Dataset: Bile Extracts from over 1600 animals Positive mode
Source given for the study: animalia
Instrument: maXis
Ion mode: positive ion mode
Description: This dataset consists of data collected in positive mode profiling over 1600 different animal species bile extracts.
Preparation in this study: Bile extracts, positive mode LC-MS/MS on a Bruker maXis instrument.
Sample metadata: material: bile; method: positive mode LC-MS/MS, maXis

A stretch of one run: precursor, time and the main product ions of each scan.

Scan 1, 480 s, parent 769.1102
146.9809 (2), 184.0741 (68), 185.0777 (2), 225.0458 (2), 367.3143 (14), 368.3230 (2), 415.0319 (2), 709.5250 (2), 767.1757 (2), 767.2531 (2), 767.4757 (1), 767.5438 (3), 769.1089 (100)

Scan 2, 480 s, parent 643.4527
209.1181 (12), 235.1337 (2), 249.1423 (5), 299.0574 (2), 317.2067 (88), 318.2126 (15), 319.2174 (6), 321.2343 (5), 329.2049 (4), 331.2141 (6), 333.2163 (8), 335.2173 (34), 336.2133 (4), 337.2283 (7), 347.2221 (7), 349.2333 (59), 350.2374 (8), 351.2110 (24), 352.2168 (6), 353.2261 (10), 354.2293 (2), 355.0711 (2), 365.2265 (3), 367.2434 (5), 613.4569 (3), 626.4671 (3), 641.4346 (27), 643.4514 (100)

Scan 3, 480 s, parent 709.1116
184.0759 (9), 193.0775 (3), 193.1208 (3), 195.1023 (5), 209.1155 (75), 210.1192 (7), 221.1136 (7), 223.1351 (4), 235.1317 (11), 239.1245 (8), 263.1276 (10), 264.1319 (3), 265.1397 (26), 266.1437 (5), 277.1458 (4), 281.1325 (4), 295.1505 (8), 333.2412 (4), 347.2215 (6), 349.2292 (9), 351.2458 (4), 365.2271 (11), 379.2382 (4), 705.4731 (6), 706.4853 (5), 707.4045 (3), 707.5063 (10), 709.1152 (100)

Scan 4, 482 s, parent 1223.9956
423.3209 (100), 424.3244 (30), 425.3268 (4), 441.3309 (27), 442.3358 (8), 464.3479 (3), 823.6584 (5), 824.6620 (3)

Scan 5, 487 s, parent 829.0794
104.1150 (3), 140.0621 (2), 184.0043 (2), 184.0743 (100), 185.0792 (6), 240.1023 (3), 313.2718 (3), 331.1989 (2), 331.2298 (2), 349.2379 (4), 401.3317 (4), 402.3490 (3), 423.3217 (3), 462.2473 (2), 464.3066 (2), 488.2539 (5), 488.2798 (7), 489.2798 (2), 645.5119 (2), 825.5715 (3), 826.5289 (2), 826.5910 (4), 827.0876 (5), 827.1284 (3), 827.3492 (3), 827.5554 (3), 829.0767 (98)

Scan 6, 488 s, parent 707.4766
184.0736 (18), 185.0758 (4), 186.0786 (3), 195.0992 (3), 209.1156 (100), 210.1196 (10), 221.1183 (2), 223.1298 (5), 235.1318 (4), 263.1252 (34), 264.1307 (6), 265.1408 (26), 266.1461 (4), 293.1411 (2), 295.1521 (4), 309.1677 (38), 310.1660 (5), 349.2320 (10), 363.2091 (2), 365.2267 (8), 379.2461 (5), 705.4837 (4)

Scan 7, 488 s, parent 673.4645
184.0746 (100), 185.0738 (4), 209.1140 (5), 247.1313 (3), 261.1467 (6), 265.1409 (6), 275.1243 (8), 289.1385 (11), 345.2040 (4), 349.2279 (4), 362.2030 (6), 365.2305 (2), 671.4473 (15), 673.4647 (16)

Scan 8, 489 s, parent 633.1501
168.0611 (1), 184.0774 (1), 208.0091 (1), 209.1162 (1), 223.0672 (3), 224.0644 (1), 225.0440 (2), 225.0690 (2), 226.0424 (1), 226.9526 (2), 227.0252 (1), 249.1152 (1), 285.0125 (1), 300.0575 (1), 301.0663 (2), 305.0120 (1), 355.0571 (2), 357.0691 (2), 358.0439 (1), 360.0274 (1), 361.0264 (2), 373.1038 (1), 497.2628 (1), 498.2555 (1), 616.4329 (1), 630.4490 (2), 631.4499 (4), 633.1495 (100)

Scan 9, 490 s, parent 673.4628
184.0739 (100), 185.0747 (4), 195.1022 (2), 209.1155 (11), 223.0630 (2), 235.1309 (2), 247.1310 (2), 261.1436 (17), 262.1425 (2), 263.1289 (4), 265.1418 (11), 275.1261 (8), 289.1398 (9), 290.1444 (2), 299.0665 (2), 331.2204 (2), 333.2333 (3), 345.2051 (4), 346.2078 (2), 349.2294 (4), 355.0643 (3), 361.2007 (2), 362.2036 (7), 363.2113 (4), 365.2197 (3), 418.9933 (2), 671.4468 (18), 673.4657 (14)

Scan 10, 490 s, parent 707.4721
184.0742 (56), 185.0779 (15), 186.0791 (12), 195.0964 (4), 209.0674 (4), 209.1161 (100), 210.1191 (8), 223.1308 (13), 235.1287 (8), 261.1407 (7), 263.0772 (5), 263.1253 (96), 264.1305 (13), 265.1396 (80), 266.1466 (16), 295.1409 (6), 309.1689 (51), 310.1709 (7), 349.2331 (22), 350.2368 (6), 365.2294 (17), 379.2450 (9), 381.2599 (4), 528.4423 (6), 528.4789 (4), 652.4696 (6), 704.5032 (6), 705.4830 (13)

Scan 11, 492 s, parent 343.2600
96.0858 (9), 119.0819 (7), 125.0034 (21), 184.0730 (100), 185.0320 (5), 185.0777 (7), 222.2109 (13), 222.2279 (22), 224.2190 (5), 236.2500 (9), 250.2518 (30), 251.2581 (10), 262.2481 (5), 283.2535 (7), 341.3019 (7)

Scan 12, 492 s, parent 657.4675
167.0571 (2), 209.1167 (3), 225.0494 (2), 226.0398 (1), 247.1321 (1), 261.1448 (2), 277.0980 (2), 279.1190 (2), 333.2398 (3), 343.2037 (2), 344.9766 (3), 347.1638 (2), 347.2214 (7), 348.2141 (2), 359.0302 (2), 365.2167 (2), 376.2144 (2), 377.2338 (2), 429.2636 (2), 471.2988 (3), 472.3077 (2), 534.9612 (2), 535.9857 (2), 557.3334 (7), 558.3351 (2), 639.4380 (2), 655.4470 (6), 657.4682 (100)

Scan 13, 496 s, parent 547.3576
95.0906 (3), 104.1098 (5), 105.0850 (2), 162.9770 (2), 184.0687 (6), 225.0974 (2), 231.2088 (2), 240.0984 (3), 251.1272 (5), 253.1039 (100), 254.0191 (2), 254.1080 (17), 255.1154 (5), 317.2401 (2), 341.3037 (3), 485.2456 (5), 486.2382 (3), 487.2801 (8), 488.2773 (3), 544.0709 (5), 544.1036 (9), 544.2679 (10), 545.0386 (4), 545.1008 (10), 545.2618 (4), 545.3208 (3), 545.3743 (5), 547.3619 (6)

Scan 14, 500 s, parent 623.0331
151.1127 (7), 173.1183 (9), 193.1232 (33), 225.1454 (23), 269.9352 (7), 277.2013 (6), 289.9415 (7), 293.2121 (14), 307.2223 (19), 317.2051 (6), 329.1891 (5), 331.9554 (10), 333.2014 (11), 351.9591 (8), 353.9588 (9), 393.9721 (29), 395.9610 (6), 413.9709 (18), 415.9640 (11), 455.9868 (20), 457.9677 (9), 475.9971 (26), 477.9906 (37), 540.0060 (100), 541.0027 (9), 558.0178 (33), 621.4575 (8), 623.0333 (97)

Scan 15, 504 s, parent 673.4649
167.0591 (6), 175.1110 (7), 184.0748 (11), 195.0994 (9), 209.1155 (60), 233.1512 (6), 235.1307 (47), 236.1344 (5), 261.1454 (100), 262.1493 (15), 263.1241 (13), 264.1332 (68), 265.1405 (36), 275.1603 (8), 277.1401 (8), 295.1516 (24), 331.2240 (14), 333.2405 (10), 347.2171 (7), 349.2361 (7), 363.2124 (9), 365.2282 (9), 487.3365 (14), 488.3444 (5), 573.3746 (20), 574.3799 (6), 671.4501 (48), 673.4624 (24)

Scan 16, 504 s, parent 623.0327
155.1082 (7), 173.1201 (10), 193.1218 (4), 204.9734 (4), 269.9393 (5), 287.9438 (4), 289.9429 (6), 291.9378 (5), 309.9532 (4), 329.9603 (4), 331.9549 (13), 351.9622 (8), 352.9410 (4), 353.9590 (6), 371.9692 (4), 393.9720 (20), 395.9677 (5), 413.9774 (16), 415.9716 (16), 455.9864 (18), 457.9825 (6), 475.9939 (21), 477.9896 (42), 478.9831 (5), 540.0066 (99), 541.0083 (10), 558.0167 (30), 623.0320 (100)

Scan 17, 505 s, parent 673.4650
175.1116 (10), 184.0732 (15), 195.0984 (8), 209.1155 (52), 221.1152 (6), 233.1492 (6), 235.1312 (68), 236.1339 (7), 261.1458 (91), 262.1483 (10), 263.1269 (12), 264.1330 (100), 265.1398 (47), 277.1426 (9), 293.1347 (7), 295.1509 (12), 331.2224 (15), 333.2379 (11), 347.2154 (8), 349.2319 (8), 361.1977 (6), 363.2148 (9), 365.2289 (8), 487.3382 (15), 573.3725 (25), 574.3813 (8), 671.4506 (84), 673.4616 (27)

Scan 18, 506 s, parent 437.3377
113.0011 (6), 149.1263 (1), 151.0960 (1), 169.0288 (13), 170.0287 (2), 195.0385 (1), 282.1796 (1), 303.1122 (1), 417.3688 (1), 437.3386 (100)

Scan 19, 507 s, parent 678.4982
179.0696 (4), 184.0750 (24), 195.1004 (4), 209.1156 (44), 210.1189 (7), 221.1151 (40), 222.1165 (5), 235.1310 (77), 236.1343 (14), 248.1357 (4), 249.1469 (7), 261.1450 (10), 263.1258 (4), 263.1648 (5), 264.1340 (5), 265.1406 (100), 266.1424 (17), 277.1448 (5), 281.1384 (5), 295.1488 (12), 333.2420 (12), 335.2547 (12), 349.2347 (6), 365.2289 (20), 366.2350 (4), 367.2461 (5), 675.4839 (11), 676.4852 (7)

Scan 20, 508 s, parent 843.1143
104.1090 (2), 147.9991 (1), 184.0748 (29), 185.0717 (1), 299.0604 (1), 333.2483 (2), 335.2373 (1), 355.0677 (1), 357.1995 (2), 363.2007 (1), 417.0272 (1), 419.9987 (1), 449.2511 (1), 464.2948 (2), 519.3169 (1), 542.3323 (1), 550.9745 (1), 551.0308 (1), 639.4414 (3), 784.5725 (1), 825.0941 (1), 839.4464 (1), 839.5709 (1), 840.4910 (2), 840.5684 (2), 841.2523 (2), 841.5253 (2), 843.1193 (100)

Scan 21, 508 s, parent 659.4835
209.1180 (7), 235.1319 (4), 261.1461 (3), 264.2652 (6), 317.2083 (18), 318.2104 (4), 321.2382 (6), 331.2245 (3), 333.2365 (4), 347.2169 (3), 348.2212 (3), 349.2333 (12), 350.2406 (3), 351.2500 (4), 363.2483 (19), 364.2196 (3), 364.2510 (4), 365.2307 (10), 366.2266 (3), 367.2057 (5), 367.2419 (5), 502.5005 (8), 503.4937 (3), 520.4908 (5), 520.5092 (7), 656.4573 (4), 657.4717 (61), 659.4839 (100)

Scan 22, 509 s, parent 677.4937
184.0745 (26), 191.1050 (6), 209.1157 (48), 210.1176 (7), 221.1153 (56), 222.1198 (9), 235.1308 (62), 236.1350 (7), 248.1383 (11), 249.1450 (7), 261.1454 (24), 263.1279 (7), 263.1606 (6), 264.1324 (8), 265.1404 (100), 266.1456 (13), 277.1368 (8), 295.1499 (25), 296.1544 (6), 333.2383 (13), 335.2551 (9), 347.2144 (6), 349.2317 (7), 365.2285 (24), 367.2433 (6), 674.4745 (9), 675.4768 (18), 677.4875 (11)

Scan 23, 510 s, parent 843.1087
104.1132 (1), 184.0390 (1), 184.0746 (31), 185.0812 (2), 209.0877 (2), 209.1300 (1), 210.1207 (1), 221.1047 (1), 223.0598 (1), 317.2106 (1), 357.1906 (3), 418.9969 (1), 465.2313 (1), 519.3282 (2), 528.4654 (1), 535.3059 (1), 639.4631 (3), 705.5012 (2), 783.5120 (2), 839.4830 (1), 840.4780 (2), 840.5582 (1), 840.6518 (1), 841.1329 (1), 841.1874 (1), 841.2592 (2), 841.5159 (1), 843.1154 (100)

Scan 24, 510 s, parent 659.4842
191.0705 (3), 209.1021 (5), 236.2343 (7), 264.2607 (7), 277.1051 (4), 317.2084 (8), 318.2072 (3), 321.2353 (4), 331.2074 (3), 333.2159 (3), 333.2444 (4), 347.2223 (3), 349.2358 (10), 350.2420 (4), 351.2137 (4), 351.2507 (4), 363.2511 (17), 364.2503 (5), 365.2340 (9), 367.2084 (10), 367.2454 (18), 375.2095 (8), 376.2147 (5), 502.4916 (12), 520.5056 (7), 656.4647 (7), 657.4711 (91), 659.4816 (100)

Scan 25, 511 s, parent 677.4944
184.0753 (46), 209.1146 (75), 210.1209 (11), 221.1158 (100), 222.1176 (12), 235.1312 (87), 236.1326 (12), 239.1264 (18), 248.1385 (12), 249.1431 (10), 261.1462 (51), 263.1248 (12), 264.1324 (10), 265.1410 (99), 266.1456 (18), 279.1202 (12), 295.1511 (97), 296.1526 (20), 331.2225 (9), 333.2371 (24), 347.2220 (11), 349.2326 (15), 365.2292 (38), 366.2322 (9), 367.2349 (12), 674.4861 (37), 675.4908 (36), 677.4960 (24)

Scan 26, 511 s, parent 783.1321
146.9846 (5), 148.0062 (3), 184.0743 (100), 185.0743 (2), 486.2633 (5), 487.2709 (2), 783.1276 (39)

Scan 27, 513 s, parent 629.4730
209.1172 (3), 261.1471 (3), 299.0575 (2), 301.2141 (2), 317.1724 (5), 317.2051 (17), 318.2100 (4), 319.2194 (19), 320.2291 (4), 321.2024 (3), 321.2388 (4), 329.2009 (4), 331.2209 (19), 332.2251 (2), 333.2053 (19), 333.2379 (17), 334.2000 (4), 335.2141 (28), 336.2175 (7), 337.2286 (25), 338.2412 (3), 347.2103 (3), 349.2338 (41), 350.2368 (7), 351.2397 (4), 626.4377 (2), 627.4575 (45), 629.4716 (100)

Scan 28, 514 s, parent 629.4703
301.2153 (5), 307.2256 (4), 317.2104 (16), 318.2132 (7), 319.2197 (35), 320.2197 (6), 321.2394 (7), 329.2013 (6), 331.2254 (39), 332.2253 (12), 333.2030 (24), 333.2365 (20), 334.2035 (7), 335.2173 (92), 336.2236 (14), 337.1804 (5), 337.2340 (49), 338.2343 (8), 347.2112 (6), 348.2176 (4), 349.1884 (10), 349.2350 (36), 350.2344 (6), 351.2430 (9), 626.4485 (5), 627.3421 (9), 627.4575 (91), 629.4703 (100)

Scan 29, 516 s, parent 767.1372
146.9836 (5), 161.1016 (1), 184.0753 (27), 185.0763 (4), 307.8480 (1), 335.2119 (3), 336.9202 (1), 337.2384 (3), 355.0658 (3), 356.0652 (2), 357.0628 (3), 367.2483 (2), 419.9808 (2), 421.0100 (2), 433.2898 (1), 465.2292 (2), 488.0852 (2), 542.4937 (4), 563.5460 (2), 627.5400 (2), 628.5264 (1), 666.4438 (2), 667.4641 (2), 725.4861 (2), 751.4196 (2), 765.4708 (2), 765.5817 (4), 767.1359 (100)

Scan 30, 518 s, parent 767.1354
146.9829 (9), 184.0745 (25), 185.0744 (2), 223.0712 (3), 226.9546 (2), 332.2284 (2), 335.2039 (3), 385.3351 (2), 433.2219 (2), 475.0459 (2), 495.2476 (3), 542.4279 (3), 542.4819 (6), 543.4293 (2), 543.4872 (2), 606.5594 (3), 627.5223 (3), 666.4838 (10), 667.4637 (3), 668.4949 (3), 709.5280 (3), 711.5355 (2), 725.5536 (6), 726.5740 (2), 751.4859 (2), 764.4908 (2), 765.2615 (2), 767.1353 (100)

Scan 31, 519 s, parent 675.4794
180.1128 (5), 184.0744 (13), 195.0991 (8), 209.1163 (34), 210.1159 (4), 221.1138 (25), 235.1298 (53), 236.1294 (4), 251.1274 (4), 261.1419 (10), 263.1227 (10), 264.1327 (100), 265.1396 (21), 281.1359 (6), 293.1326 (7), 295.1523 (12), 333.2386 (14), 347.2177 (5), 349.2280 (10), 363.2112 (11), 364.2160 (5), 365.2241 (6), 392.2400 (8), 486.3148 (5), 572.3583 (8), 672.4681 (7), 673.4695 (10), 675.4877 (20)

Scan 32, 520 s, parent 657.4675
209.1141 (11), 222.1173 (2), 223.0616 (2), 225.0375 (2), 235.1309 (3), 249.1491 (6), 261.1466 (7), 263.1235 (3), 265.1383 (2), 319.2166 (3), 331.2214 (8), 332.2328 (6), 333.2293 (4), 344.9746 (2), 347.2228 (12), 348.2227 (2), 349.2305 (8), 350.2333 (2), 351.2510 (4), 363.2079 (3), 363.2489 (4), 365.2275 (8), 367.2466 (3), 417.2557 (4), 459.2957 (2), 557.3782 (3), 655.4484 (11), 657.4679 (100)

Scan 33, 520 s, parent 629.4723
195.0967 (3), 209.1118 (8), 235.1323 (2), 249.1445 (29), 250.1501 (4), 303.2294 (4), 317.2056 (11), 318.2139 (8), 319.2221 (7), 320.2268 (2), 321.2363 (2), 331.2232 (8), 333.2063 (3), 333.2361 (5), 335.2169 (91), 336.2196 (15), 337.2306 (12), 338.2352 (3), 347.2204 (5), 349.2324 (100), 350.2353 (27), 351.2402 (3), 626.3707 (2), 626.4401 (8), 627.4578 (20), 629.4746 (91)

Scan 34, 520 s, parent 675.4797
184.0750 (25), 195.0994 (11), 209.1133 (62), 221.1155 (48), 235.1279 (86), 236.1328 (12), 239.1253 (22), 261.1448 (82), 262.1465 (14), 263.1246 (19), 264.1317 (100), 265.1359 (44), 281.1330 (34), 293.1352 (17), 295.1504 (16), 331.2158 (13), 333.2368 (23), 335.2413 (9), 347.2139 (12), 349.2347 (23), 350.2407 (11), 363.2132 (14), 365.2276 (11), 392.2408 (11), 573.3645 (17), 656.4851 (10), 672.4620 (13), 673.4646 (28)

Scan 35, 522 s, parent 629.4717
195.1017 (2), 209.1155 (37), 210.1164 (5), 235.1315 (4), 249.1438 (12), 250.1482 (2), 303.2292 (3), 317.2089 (12), 318.2082 (11), 319.2183 (7), 321.2392 (4), 331.2236 (7), 332.2154 (3), 333.2024 (5), 333.2331 (5), 334.2053 (3), 335.2174 (35), 336.2217 (8), 337.2359 (7), 339.2473 (2), 347.2213 (4), 348.2162 (2), 349.2317 (100), 350.2389 (20), 351.2364 (3), 626.4408 (11), 627.4583 (28), 629.4736 (99)

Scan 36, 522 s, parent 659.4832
175.1096 (7), 193.1226 (6), 209.1165 (37), 233.1492 (6), 235.1313 (6), 249.1454 (5), 261.1445 (61), 262.1470 (9), 265.1396 (37), 266.1415 (8), 275.1345 (5), 275.1636 (10), 331.2217 (19), 332.2259 (8), 333.2376 (5), 347.2173 (10), 349.2331 (21), 350.2385 (5), 351.2372 (6), 363.2122 (7), 365.2292 (9), 371.2530 (8), 443.2721 (12), 457.2941 (5), 489.3553 (7), 490.3533 (4), 657.4668 (100), 659.4829 (97)

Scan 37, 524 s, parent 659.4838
175.1091 (8), 193.1173 (4), 195.1010 (3), 209.1143 (26), 219.1326 (3), 233.1528 (5), 235.1327 (6), 261.1466 (100), 262.1483 (12), 265.1403 (46), 266.1420 (7), 275.1620 (14), 331.2216 (12), 332.2284 (7), 333.2381 (6), 347.2153 (9), 349.2346 (22), 350.2387 (5), 351.2481 (8), 363.2176 (3), 365.2283 (6), 367.2438 (5), 371.2591 (4), 443.2792 (4), 457.2856 (6), 489.3486 (8), 657.4677 (85), 659.4824 (77)

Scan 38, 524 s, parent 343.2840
125.0026 (11), 125.0833 (3), 132.1109 (3), 184.0743 (100), 185.0754 (7), 203.1070 (3), 223.2029 (5), 236.2294 (24), 237.2384 (5), 244.2004 (3), 250.2437 (3), 264.2643 (32), 265.2759 (7), 278.1119 (3), 283.2548 (8), 300.2834 (4), 301.0685 (3), 301.1356 (3), 340.3598 (9), 341.2146 (3), 341.2611 (12), 341.3116 (6), 341.3521 (13)

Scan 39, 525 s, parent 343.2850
98.9832 (4), 116.1116 (3), 124.9978 (5), 137.0965 (3), 184.0194 (4), 184.0740 (100), 185.0807 (12), 186.0741 (8), 192.1818 (3), 236.2378 (29), 237.1722 (4), 237.2446 (5), 255.2281 (3), 256.2376 (5), 264.2104 (3), 264.2623 (37), 265.2774 (12), 266.2819 (5), 283.1847 (4), 283.2610 (4), 300.2925 (9), 301.0789 (5), 340.3553 (7), 341.2586 (9), 341.2990 (4), 341.3596 (29)

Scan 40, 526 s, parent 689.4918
184.0735 (100), 185.0750 (7), 195.1028 (3), 209.1149 (24), 221.1166 (6), 223.1382 (4), 235.1326 (7), 248.1372 (6), 261.1443 (23), 262.1512 (3), 263.1284 (4), 265.1400 (11), 275.1216 (3), 279.1232 (9), 309.1644 (6), 331.2289 (2), 333.2420 (5), 349.1934 (3), 349.2318 (8), 379.2383 (4), 394.2532 (3), 589.4067 (2), 686.4687 (3), 687.4149 (3), 687.4946 (8), 689.4875 (10)

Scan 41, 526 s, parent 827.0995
184.0095 (3), 184.0731 (49), 185.0763 (3), 209.1099 (5), 305.9295 (3), 305.9811 (22), 349.2245 (3), 445.2578 (3), 519.3458 (3), 535.3384 (4), 537.3303 (3), 538.2904 (3), 542.4113 (3), 542.4977 (3), 543.4791 (4), 640.5908 (4), 666.4714 (7), 725.5586 (6), 726.5429 (3), 764.5343 (3), 764.5754 (3), 764.6173 (3), 823.4984 (4), 824.4269 (3), 824.4939 (4), 824.6191 (3), 825.5854 (3), 827.0967 (100)

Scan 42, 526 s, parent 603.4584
175.1433 (6), 177.0984 (5), 193.1190 (5), 201.1347 (4), 209.1150 (7), 221.1163 (6), 249.1463 (6), 277.2154 (9), 290.2044 (5), 293.2062 (6), 294.2068 (5), 310.1950 (4), 320.1821 (5), 320.2233 (14), 321.2220 (5), 331.2249 (11), 338.1899 (4), 347.2134 (16), 349.1421 (4), 349.2314 (80), 350.1598 (4), 350.2376 (16), 544.2748 (4), 585.4767 (5), 600.4054 (5), 601.4077 (7), 601.4410 (19), 603.4532 (100)

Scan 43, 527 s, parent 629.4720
209.1139 (6), 235.1335 (2), 249.1418 (3), 317.2052 (3), 318.2128 (3), 319.2205 (7), 320.2239 (2), 321.2387 (8), 322.2444 (2), 331.2216 (22), 332.2267 (5), 333.2028 (2), 333.2403 (4), 334.2103 (2), 335.2165 (17), 336.2178 (4), 337.0779 (2), 337.2349 (10), 338.2386 (2), 339.2470 (5), 347.2202 (3), 349.2330 (53), 350.2353 (8), 351.2384 (2), 626.4426 (3), 627.3972 (3), 627.4562 (11), 629.4736 (100)

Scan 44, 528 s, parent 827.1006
146.9824 (15), 177.1083 (5), 184.0736 (81), 185.0749 (5), 209.1185 (9), 237.1191 (5), 261.1441 (8), 305.9798 (21), 333.2450 (5), 348.2405 (5), 349.2328 (5), 363.1956 (5), 486.2600 (6), 535.3134 (5), 536.3312 (7), 537.3317 (6), 640.5337 (5), 640.5977 (10), 641.6024 (5), 725.5646 (12), 726.5568 (5), 764.5776 (5), 765.5962 (5), 823.4778 (5), 824.4887 (5), 825.5362 (10), 825.5784 (9), 827.1017 (100)

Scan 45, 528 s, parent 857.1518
126.0207 (3), 146.9789 (9), 184.0721 (6), 222.9933 (3), 235.1302 (3), 263.1311 (4), 331.2160 (4), 349.2283 (4), 356.9761 (3), 464.2323 (3), 464.2716 (6), 502.5067 (4), 530.3349 (3), 542.4911 (18), 543.4811 (4), 565.3479 (8), 604.5507 (3), 660.4796 (3), 666.4816 (26), 667.4895 (4), 672.4847 (3), 725.4336 (4), 725.5573 (23), 726.5431 (3), 854.4600 (3), 854.5952 (4), 855.6152 (4), 857.1528 (100)

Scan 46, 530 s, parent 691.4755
179.1043 (3), 184.0214 (3), 184.0733 (100), 185.0750 (6), 209.1143 (30), 210.1135 (3), 221.1131 (8), 222.1201 (3), 233.1433 (2), 235.1321 (20), 236.1407 (3), 261.1220 (3), 261.1432 (4), 263.1227 (3), 265.1399 (18), 309.1653 (12), 310.1661 (2), 331.2187 (3), 333.2338 (6), 349.2280 (9), 365.2342 (3), 377.2196 (2), 379.2431 (5), 394.2559 (3), 631.4992 (6), 688.4783 (5), 689.4805 (6), 689.5136 (8)

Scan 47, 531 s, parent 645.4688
177.0950 (5), 207.1004 (7), 209.1163 (7), 221.1124 (18), 222.1158 (6), 235.1270 (12), 247.1279 (11), 261.1072 (14), 263.1209 (14), 265.1353 (10), 277.1407 (17), 317.2472 (6), 335.2035 (7), 335.2289 (6), 343.2045 (6), 345.2406 (6), 347.2222 (9), 349.1935 (14), 351.2080 (9), 351.2268 (12), 363.2172 (12), 365.2296 (19), 389.2209 (7), 473.3642 (13), 642.4436 (15), 642.4791 (18), 643.4567 (59), 645.4725 (100)

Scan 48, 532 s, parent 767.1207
132.1024 (6), 146.9839 (8), 184.0775 (22), 223.0601 (4), 300.0632 (4), 335.2180 (4), 349.2324 (4), 356.0604 (4), 433.2189 (4), 542.4753 (7), 628.5566 (5), 629.4405 (5), 629.4760 (9), 630.4742 (5), 631.4847 (15), 632.4960 (8), 666.4364 (7), 666.4806 (16), 667.4943 (5), 725.4656 (5), 725.5547 (26), 726.4592 (4), 726.5539 (12), 727.5708 (4), 751.5203 (4), 764.5488 (6), 765.5615 (8), 767.1093 (100)

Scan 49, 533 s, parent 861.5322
146.9833 (19), 164.9886 (6), 184.0778 (6), 209.1055 (8), 225.0404 (8), 265.1414 (6), 349.2282 (9), 392.2399 (8), 393.2149 (8), 542.3552 (7), 542.4876 (56), 543.4448 (7), 543.4927 (22), 666.4843 (100), 667.4932 (30), 668.4855 (5), 725.4312 (5), 725.5536 (53), 726.3990 (9), 726.4573 (10), 726.5364 (24), 727.5561 (12), 857.1249 (5), 858.1358 (31), 859.1193 (34), 859.1531 (44), 859.2895 (6), 859.6403 (5)

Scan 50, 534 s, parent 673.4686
165.0908 (22), 195.1007 (13), 209.0704 (16), 209.1166 (51), 221.1172 (50), 225.1024 (12), 235.1275 (51), 236.1306 (14), 239.1284 (14), 249.1503 (14), 261.1436 (25), 275.1216 (17), 281.1275 (26), 293.1401 (13), 347.2232 (17), 349.2327 (40), 363.2136 (15), 365.2279 (14), 381.2217 (29), 389.2277 (34), 391.2439 (18), 605.4752 (40), 606.4345 (13), 606.4813 (15), 656.4724 (21), 670.4749 (12), 671.4028 (17), 671.4749 (100)

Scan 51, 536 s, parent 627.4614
195.0985 (2), 209.1133 (6), 249.1452 (21), 317.2103 (3), 319.2229 (14), 321.2372 (2), 331.2226 (9), 333.2044 (20), 334.2012 (6), 335.2187 (43), 336.2238 (6), 337.2281 (3), 345.2041 (2), 347.2206 (11), 349.2327 (100), 373.2396 (4), 625.4505 (7), 627.4622 (32)
